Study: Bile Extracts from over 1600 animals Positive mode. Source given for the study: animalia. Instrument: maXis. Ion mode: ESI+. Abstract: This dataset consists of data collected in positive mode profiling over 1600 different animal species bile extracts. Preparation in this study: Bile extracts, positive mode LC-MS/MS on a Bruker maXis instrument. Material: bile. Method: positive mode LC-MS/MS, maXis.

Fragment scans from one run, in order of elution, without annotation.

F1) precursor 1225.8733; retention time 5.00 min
373.273 (999), 383.327 (731), 355.263 (505), 204.087 (319), 401.342 (308), 357.273 (190), 384.325 (186), 184.073 (165), 416.323 (161), 432.307 (160), 374.285 (158), 365.329 (136), 448.303 (135), 397.303 (125), 402.352 (123), 450.319 (111), 635.364 (106), 414.300 (106), 559.368 (106), 591.307 (104), 412.279 (99), 356.251 (93), 358.285 (91), 577.385 (86), 560.367 (84), 430.288 (81), 817.568 (80), 205.086 (80)

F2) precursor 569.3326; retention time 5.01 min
184.072 (999), 357.276 (453), 358.281 (143), 118.084 (120), 215.178 (104), 247.168 (103), 161.129 (89), 104.104 (81), 203.183 (78), 195.139 (77), 163.149 (60), 149.129 (60), 357.226 (60), 339.269 (59), 321.245 (57), 221.154 (55), 185.075 (53), 141.015 (50), 135.113 (48), 133.096 (48), 121.102 (46), 201.167 (45), 225.164 (42), 524.292 (41), 229.198 (41), 414.305 (41), 229.156 (39), 175.148 (38)

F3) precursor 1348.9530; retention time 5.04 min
432.310 (999), 450.320 (747), 414.299 (637), 433.313 (298), 451.324 (215), 415.302 (180), 899.638 (173), 900.640 (95), 434.317 (46), 448.301 (38), 452.328 (36), 901.644 (30), 416.304 (25)

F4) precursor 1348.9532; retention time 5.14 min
450.320 (999), 414.298 (358), 432.309 (331), 451.323 (279), 899.635 (138), 415.302 (103), 433.313 (93), 900.639 (80), 452.326 (44), 901.642 (25)

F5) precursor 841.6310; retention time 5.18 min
414.298 (999), 356.293 (532), 415.302 (280), 432.309 (180), 339.268 (151), 357.297 (150), 450.321 (105), 374.304 (90), 392.315 (70), 433.313 (51), 416.305 (41), 340.270 (40), 321.256 (39), 451.325 (30), 375.306 (22)

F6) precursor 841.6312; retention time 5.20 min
414.298 (999), 484.302 (797), 356.292 (522), 415.303 (309), 485.308 (269), 432.311 (183), 357.298 (117), 462.320 (109), 377.203 (107), 339.266 (106), 450.322 (77), 413.305 (75), 421.233 (64), 433.315 (64), 374.300 (62), 431.309 (61), 321.255 (61), 463.318 (61), 486.306 (58), 355.260 (53), 309.252 (52), 392.321 (49), 340.271 (47), 381.228 (42), 378.232 (41), 416.303 (39), 381.256 (38), 414.188 (35)

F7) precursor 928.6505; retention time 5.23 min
462.319 (999), 413.302 (655), 431.312 (463), 463.322 (286), 355.261 (135), 309.256 (112), 373.272 (78), 464.326 (53), 337.250 (45), 356.264 (41), 414.299 (36), 310.260 (35), 430.293 (25), 412.282 (23), 374.275 (22)

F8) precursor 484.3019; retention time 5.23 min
413.303 (999), 484.301 (431), 414.305 (292), 431.312 (113), 213.162 (89), 367.298 (78), 255.210 (62), 145.100 (61), 227.178 (56), 159.115 (49), 241.193 (46), 199.146 (44), 415.310 (42), 253.194 (40), 432.318 (38), 459.277 (36), 161.130 (34), 147.116 (32), 215.179 (30), 305.208 (27), 171.116 (26), 368.302 (24), 254.200 (23), 319.225 (23), 303.195 (22), 133.098 (21), 395.296 (20), 201.161 (20)

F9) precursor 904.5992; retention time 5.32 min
466.296 (999), 467.300 (276), 484.359 (141), 413.305 (137), 484.305 (127), 431.313 (114), 341.283 (107), 468.297 (79), 126.020 (73), 414.303 (64), 432.320 (57), 482.288 (51), 485.308 (50), 323.271 (47), 485.359 (37), 415.306 (28), 469.304 (22), 367.264 (22), 483.299 (20)

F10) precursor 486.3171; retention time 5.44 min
486.317 (999), 484.304 (222), 126.022 (89), 466.297 (87), 413.298 (75), 201.167 (57), 341.285 (55), 323.272 (55), 184.072 (54), 145.099 (53), 443.275 (52), 199.150 (50), 149.130 (49), 471.304 (46), 427.321 (42), 215.176 (41), 135.114 (40), 109.102 (38), 173.129 (37), 231.174 (37), 107.082 (37), 177.131 (37), 213.166 (36), 121.101 (34), 187.141 (34), 445.289 (34), 159.115 (33), 446.274 (33)

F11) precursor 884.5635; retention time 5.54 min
421.230 (999), 422.235 (243), 484.303 (184), 486.317 (134), 428.315 (79), 321.143 (75), 485.306 (52), 487.327 (44), 423.243 (44), 184.074 (27), 414.291 (25)

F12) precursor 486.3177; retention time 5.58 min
486.317 (999), 484.301 (134), 184.071 (76), 411.193 (40), 429.218 (40), 149.129 (29), 145.098 (25), 413.305 (25), 445.290 (23), 309.227 (22), 121.102 (21), 201.160 (20), 484.223 (20), 126.023 (18), 186.079 (18), 409.201 (17), 323.279 (17), 159.108 (16), 410.198 (16), 341.280 (15), 309.261 (15), 466.295 (15), 355.263 (14), 357.271 (14), 187.150 (14), 175.138 (13), 135.107 (13), 189.128 (13)

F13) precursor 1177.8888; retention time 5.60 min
357.277 (999), 184.071 (735), 358.280 (352), 371.286 (330), 783.573 (180), 357.213 (160), 732.558 (159), 339.267 (121), 389.264 (103), 389.304 (101), 782.576 (99), 605.329 (99), 786.594 (98), 758.570 (95), 372.301 (83), 375.282 (78), 446.299 (73), 760.592 (70), 428.308 (69), 195.133 (68), 486.264 (67), 204.091 (63), 754.502 (61), 429.279 (60), 472.304 (59), 445.286 (55), 780.361 (53), 185.069 (53)

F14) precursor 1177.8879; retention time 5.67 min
357.276 (999), 358.280 (281), 375.289 (203), 785.594 (91), 184.072 (75), 786.595 (57), 339.266 (53), 376.290 (47), 359.282 (34), 767.582 (20)

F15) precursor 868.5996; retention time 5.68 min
445.289 (999), 443.275 (516), 446.290 (238), 444.277 (186), 427.321 (81), 414.296 (78), 370.279 (63), 463.302 (60), 472.300 (43), 447.294 (39), 369.277 (39), 388.286 (36), 473.305 (35), 421.230 (33), 371.284 (30), 184.074 (28), 445.177 (28), 389.291 (25), 387.291 (24), 503.333 (23)

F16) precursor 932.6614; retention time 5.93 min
496.336 (999), 184.072 (409), 497.341 (256), 104.104 (132), 478.326 (62), 383.292 (57), 498.347 (42), 185.077 (35), 401.304 (31), 479.325 (21), 258.107 (21)

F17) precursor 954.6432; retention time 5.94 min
184.070 (999), 518.317 (646), 414.300 (604), 415.305 (474), 459.246 (443), 522.350 (321), 519.318 (317), 496.330 (278), 432.315 (194), 367.344 (189), 104.106 (141), 421.237 (126), 497.334 (124), 401.300 (117), 383.277 (114), 486.317 (108), 459.185 (105), 416.306 (103), 459.303 (100), 401.267 (98), 402.282 (97), 443.353 (95), 425.336 (94), 487.304 (93), 464.282 (90), 416.278 (88), 339.255 (88), 460.275 (83)

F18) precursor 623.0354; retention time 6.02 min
540.006 (999), 623.030 (807), 477.991 (317), 558.017 (264), 475.993 (228), 455.986 (212), 184.073 (203), 415.977 (191), 393.969 (152), 413.979 (140), 331.957 (130), 541.009 (95), 351.962 (88), 478.972 (64), 457.982 (49), 414.968 (46), 289.938 (46), 287.949 (44), 395.967 (43), 559.020 (42), 415.910 (40), 539.865 (38), 411.982 (37), 602.025 (36), 353.950 (36), 165.090 (35), 204.975 (35), 333.950 (35)

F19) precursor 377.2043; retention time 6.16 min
184.073 (999), 377.210 (239), 168.136 (125), 283.237 (123), 147.114 (118), 277.113 (114), 194.151 (109), 161.133 (105), 201.161 (98), 237.153 (88), 119.081 (84), 149.131 (81), 357.277 (80), 124.997 (73), 105.067 (70), 215.179 (68), 185.076 (66), 221.056 (66), 146.980 (63), 238.159 (59), 177.092 (57), 221.150 (57), 159.114 (54), 229.197 (54), 135.114 (53), 321.137 (53), 95.084 (52), 133.098 (48)

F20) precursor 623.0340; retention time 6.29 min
540.006 (999), 623.035 (982), 477.989 (418), 184.072 (394), 558.014 (325), 475.993 (246), 393.970 (238), 455.989 (191), 413.975 (190), 415.971 (143), 331.953 (132), 541.008 (128), 351.959 (97), 289.945 (94), 353.954 (80), 457.984 (71), 185.076 (64), 478.974 (54), 373.960 (54), 539.874 (53), 287.944 (53), 391.979 (51), 291.942 (50), 352.942 (45), 416.958 (41), 269.937 (41), 395.967 (40), 475.932 (39)

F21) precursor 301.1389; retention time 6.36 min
301.140 (999), 245.079 (187), 271.079 (160), 145.097 (96), 187.144 (94), 184.071 (88), 173.130 (86), 215.033 (84), 299.273 (76), 215.018 (72), 299.201 (70), 147.030 (69), 149.039 (69), 133.065 (68), 228.992 (67), 253.065 (66), 198.946 (65), 216.977 (63), 165.038 (62), 115.073 (59), 150.052 (58), 298.071 (56), 149.094 (56), 218.061 (56), 282.145 (56), 178.080 (55), 165.115 (52), 184.006 (51)

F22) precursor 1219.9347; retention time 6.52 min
371.292 (999), 372.296 (261), 389.302 (234), 390.306 (63), 407.313 (56), 339.267 (43), 810.600 (38), 184.072 (37), 373.300 (35), 809.590 (21)

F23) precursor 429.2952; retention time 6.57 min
427.280 (999), 429.295 (507), 184.074 (24)

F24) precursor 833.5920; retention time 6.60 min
427.280 (999), 429.296 (869), 428.282 (285), 430.300 (207), 184.073 (201), 371.291 (141), 447.305 (117), 372.298 (75), 448.310 (42), 421.232 (29)

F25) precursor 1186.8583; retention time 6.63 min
780.550 (999), 781.552 (488), 782.565 (434), 184.073 (300), 721.474 (174), 783.567 (128), 722.478 (81), 597.481 (74), 146.979 (66), 723.492 (58), 784.568 (38), 598.488 (36), 781.393 (32), 778.544 (26), 786.605 (24)

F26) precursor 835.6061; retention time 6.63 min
429.294 (999), 184.072 (980), 427.279 (248), 430.300 (212), 421.232 (131), 447.306 (129), 428.283 (68), 431.276 (56), 448.314 (56), 431.294 (56), 146.978 (43), 427.225 (40), 429.197 (39), 185.074 (32), 355.253 (23), 428.231 (22), 422.237 (21), 433.273 (20)

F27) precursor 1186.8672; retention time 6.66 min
780.552 (999), 781.557 (442), 782.561 (385), 184.072 (263), 721.480 (215), 783.573 (116), 722.487 (81), 597.481 (60), 146.981 (49), 784.590 (42), 721.399 (34), 723.488 (34), 781.384 (30), 778.538 (30), 598.480 (28), 786.609 (28), 724.494 (25), 599.496 (24)

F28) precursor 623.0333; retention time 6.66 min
540.006 (999), 623.031 (877), 558.014 (382), 477.985 (382), 393.968 (251), 475.992 (219), 455.986 (198), 331.950 (169), 184.071 (153), 415.972 (148), 413.973 (139), 541.009 (123), 351.957 (86), 457.983 (80), 352.950 (73), 289.943 (68), 291.940 (65), 204.975 (63), 329.957 (58), 559.017 (56), 290.927 (48), 371.963 (46), 353.956 (46), 621.366 (45), 333.949 (43), 395.969 (43), 287.943 (43), 125.991 (41)

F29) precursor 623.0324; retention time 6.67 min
623.033 (999), 540.007 (917), 477.988 (356), 558.020 (311), 475.996 (240), 393.970 (214), 184.074 (182), 413.978 (176), 455.987 (176), 415.972 (171), 331.955 (134), 541.007 (93), 351.958 (81), 373.965 (67), 125.991 (66), 290.925 (60), 291.944 (57), 289.940 (53), 329.957 (51), 287.940 (51), 559.020 (50), 395.963 (49), 165.092 (48), 457.973 (48), 353.958 (45), 269.935 (45), 478.982 (41), 477.916 (39)

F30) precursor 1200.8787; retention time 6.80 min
780.549 (999), 781.555 (506), 782.566 (371), 184.073 (213), 721.477 (166), 783.569 (120), 722.478 (65), 597.482 (58), 723.488 (47), 146.980 (44), 784.582 (33), 778.537 (27), 598.487 (24)

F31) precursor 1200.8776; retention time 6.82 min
780.550 (999), 184.072 (529), 781.549 (373), 782.561 (322), 721.483 (175), 146.980 (114), 804.554 (112), 722.486 (112), 783.576 (106), 597.488 (71), 780.391 (59), 723.475 (52), 805.553 (51), 804.503 (48), 808.600 (47), 830.552 (36), 599.499 (35), 759.587 (35), 779.525 (32), 721.385 (31), 575.497 (31), 786.613 (31), 810.608 (31), 783.481 (30), 778.532 (30), 784.577 (28), 805.507 (27), 784.525 (26)

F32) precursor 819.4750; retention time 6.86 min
421.229 (999), 184.072 (438), 422.234 (222), 321.140 (157), 146.977 (41), 423.241 (30), 185.074 (27), 221.054 (24)

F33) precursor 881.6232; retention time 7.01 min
184.072 (999), 414.299 (733), 415.302 (203), 421.233 (144), 185.075 (100), 339.269 (92), 422.234 (74), 845.625 (69), 321.259 (60), 863.601 (59), 184.023 (53), 146.978 (49), 416.315 (44), 319.230 (42), 104.107 (38), 158.083 (38), 432.310 (38), 879.480 (38), 415.221 (38), 243.207 (37), 229.195 (36), 321.136 (35), 135.115 (34), 864.621 (33), 340.264 (32), 412.284 (32), 752.527 (32), 185.053 (31)

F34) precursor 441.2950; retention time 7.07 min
441.295 (999), 184.070 (324), 234.189 (76), 369.257 (75), 439.230 (73), 370.232 (73), 203.147 (66), 177.163 (63), 159.115 (61), 249.175 (59), 424.290 (57), 147.114 (55), 243.078 (55), 186.082 (54), 439.349 (54), 137.093 (53), 283.099 (53), 426.328 (51), 213.150 (51), 155.000 (50), 201.156 (48), 221.157 (48), 229.193 (48), 409.383 (48), 227.163 (48)

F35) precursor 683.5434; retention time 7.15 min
353.264 (999), 184.072 (840), 354.268 (145), 185.072 (96), 365.254 (33), 351.242 (32), 680.454 (27), 186.078 (21), 421.232 (20)

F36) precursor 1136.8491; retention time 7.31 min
780.553 (999), 781.557 (422), 184.071 (409), 721.476 (283), 782.561 (264), 597.490 (180), 722.477 (139), 146.981 (128), 783.571 (95), 780.413 (87), 598.485 (84), 599.492 (54), 723.473 (48), 810.606 (45), 781.409 (44), 758.591 (42), 784.573 (36), 755.534 (34), 759.572 (34), 808.586 (33), 732.560 (32), 575.467 (30), 465.235 (27), 754.524 (26), 239.230 (23), 809.539 (23), 164.988 (22), 721.346 (22)

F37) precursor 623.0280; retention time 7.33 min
623.033 (999), 540.005 (991), 477.986 (412), 558.011 (300), 475.993 (242), 393.967 (228), 455.983 (215), 415.975 (145), 413.981 (111), 478.980 (104), 413.957 (101), 331.952 (92), 184.070 (86), 329.954 (85), 541.005 (85), 395.970 (81), 373.966 (73), 289.944 (71), 457.985 (66), 349.971 (65), 351.962 (58), 204.979 (51), 391.974 (50), 290.913 (49), 269.938 (47), 205.039 (46), 414.961 (45), 270.988 (45)

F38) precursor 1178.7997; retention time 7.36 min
780.549 (999), 781.553 (639), 184.072 (415), 721.479 (356), 782.560 (294), 722.477 (188), 597.478 (143), 146.980 (142), 783.578 (84), 808.577 (80), 598.486 (75), 723.481 (69), 758.572 (55), 810.591 (54), 780.366 (51), 786.599 (41), 759.586 (41), 781.393 (35), 575.511 (35), 809.575 (31), 784.569 (29), 749.503 (27), 811.597 (24), 787.617 (23), 599.499 (22), 185.073 (20)

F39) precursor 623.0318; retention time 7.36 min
540.007 (999), 623.028 (757), 477.988 (410), 558.012 (323), 475.991 (292), 455.983 (268), 393.969 (266), 415.969 (190), 413.979 (148), 541.007 (113), 184.071 (108), 351.956 (108), 331.957 (89), 290.920 (87), 457.981 (62), 269.939 (59), 353.957 (59), 373.963 (59), 395.955 (57), 416.953 (56), 204.976 (53), 289.945 (53), 494.008 (51), 332.930 (51), 125.990 (51), 292.927 (48), 287.944 (47), 394.966 (44)

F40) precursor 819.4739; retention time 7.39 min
421.230 (999), 184.072 (712), 422.235 (184), 321.142 (155), 146.980 (62), 185.072 (43), 124.998 (26), 423.243 (23), 221.053 (22), 423.215 (21)

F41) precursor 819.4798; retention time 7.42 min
421.231 (999), 184.072 (696), 422.234 (174), 321.142 (131), 185.077 (65), 146.980 (60), 423.231 (29), 322.146 (29), 421.081 (21)

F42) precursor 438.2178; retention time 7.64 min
234.181 (999), 177.047 (789), 438.217 (618), 179.044 (176), 235.185 (175), 178.047 (160), 163.097 (157), 142.076 (99), 162.090 (87), 205.039 (64), 109.103 (60), 139.003 (54), 217.159 (52), 399.260 (50), 169.076 (50), 204.064 (50), 141.066 (48), 396.234 (48), 170.070 (43), 265.241 (43), 142.044 (38), 220.181 (37), 122.056 (36), 125.104 (35), 229.192 (35), 420.194 (35), 119.084 (34), 156.020 (34)

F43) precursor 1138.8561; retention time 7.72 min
780.549 (999), 781.558 (455), 721.478 (303), 184.072 (216), 782.558 (172), 597.479 (147), 722.475 (127), 146.979 (104), 598.484 (77), 783.563 (70), 723.490 (49), 758.548 (45), 780.370 (41), 781.368 (30), 575.500 (28), 164.997 (25), 185.073 (24), 754.537 (24), 599.495 (21)

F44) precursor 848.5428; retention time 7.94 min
184.071 (999), 780.550 (745), 146.982 (632), 597.484 (379), 721.477 (306), 781.551 (266), 575.509 (138), 722.474 (138), 782.566 (127), 780.465 (121), 598.485 (117), 723.492 (93), 576.520 (93), 780.389 (76), 184.013 (65), 478.335 (63), 421.231 (60), 185.077 (53), 465.249 (51), 722.320 (49), 422.234 (47), 164.992 (46), 663.490 (45), 721.275 (45), 576.475 (42), 781.428 (42), 848.538 (41), 600.491 (40)

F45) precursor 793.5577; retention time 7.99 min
184.072 (999), 185.075 (140), 780.553 (104), 146.980 (86), 737.468 (73), 789.612 (57), 781.555 (47), 790.620 (45), 613.484 (45), 721.480 (41), 597.485 (37), 747.495 (27), 782.560 (26), 623.496 (25), 186.073 (25), 722.483 (20)

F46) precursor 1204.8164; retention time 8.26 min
806.566 (999), 807.570 (478), 808.578 (353), 184.072 (246), 747.493 (236), 809.587 (159), 810.600 (158), 748.497 (141), 146.981 (115), 623.503 (108), 749.507 (81), 780.544 (69), 811.600 (67), 804.551 (58), 751.531 (52), 782.557 (48), 624.497 (46), 781.536 (44), 806.353 (39), 625.484 (34), 625.516 (32), 834.563 (32), 805.545 (32), 768.551 (30), 750.503 (30), 832.582 (27), 784.573 (25), 198.089 (24)

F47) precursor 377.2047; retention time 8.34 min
377.204 (999), 277.110 (644), 321.145 (441), 221.054 (428), 146.980 (216), 141.088 (182), 203.039 (98), 177.030 (81), 322.173 (77), 279.115 (68), 184.076 (55), 278.113 (54), 274.141 (45), 165.165 (43)

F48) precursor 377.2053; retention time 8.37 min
377.207 (999), 277.117 (574), 221.056 (317), 321.136 (280), 146.980 (254), 146.955 (131), 203.054 (115), 322.148 (105), 203.040 (87), 141.089 (86), 150.087 (58)

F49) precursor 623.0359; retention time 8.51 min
540.003 (999), 623.034 (661), 477.990 (291), 558.020 (276), 393.970 (220), 455.985 (196), 475.991 (191), 331.958 (155), 415.968 (136), 413.970 (121), 421.225 (114), 541.011 (112), 351.958 (101), 478.995 (90), 184.072 (90), 457.978 (79), 291.939 (66), 205.046 (62), 204.977 (59), 329.947 (59), 540.970 (59), 269.940 (57), 411.987 (55), 539.918 (53), 208.965 (52), 476.991 (47), 495.967 (46), 559.013 (43)

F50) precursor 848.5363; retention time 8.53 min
184.071 (999), 780.546 (479), 146.980 (447), 721.471 (255), 781.550 (237), 421.231 (217), 782.568 (217), 722.477 (195), 597.490 (194), 575.507 (117), 598.479 (111), 735.492 (94), 662.518 (91), 164.993 (88), 599.495 (84), 663.505 (81), 845.578 (81), 780.418 (76), 723.471 (73), 721.376 (70), 661.501 (65), 341.291 (61), 846.579 (60), 185.082 (53), 198.085 (50), 661.560 (50), 183.996 (47), 186.071 (47)

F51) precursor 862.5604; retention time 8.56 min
450.214 (999), 184.072 (649), 146.980 (461), 452.211 (302), 451.217 (269), 421.233 (265), 794.560 (221), 735.493 (167), 796.583 (119), 795.572 (119), 676.536 (109), 795.531 (79), 611.502 (77), 806.529 (74), 675.531 (73), 589.510 (69), 623.500 (67), 736.508 (63), 184.037 (63), 453.216 (63), 612.498 (61), 858.605 (53), 747.497 (52), 799.520 (47), 422.243 (44), 735.417 (43), 801.526 (43), 737.485 (43)
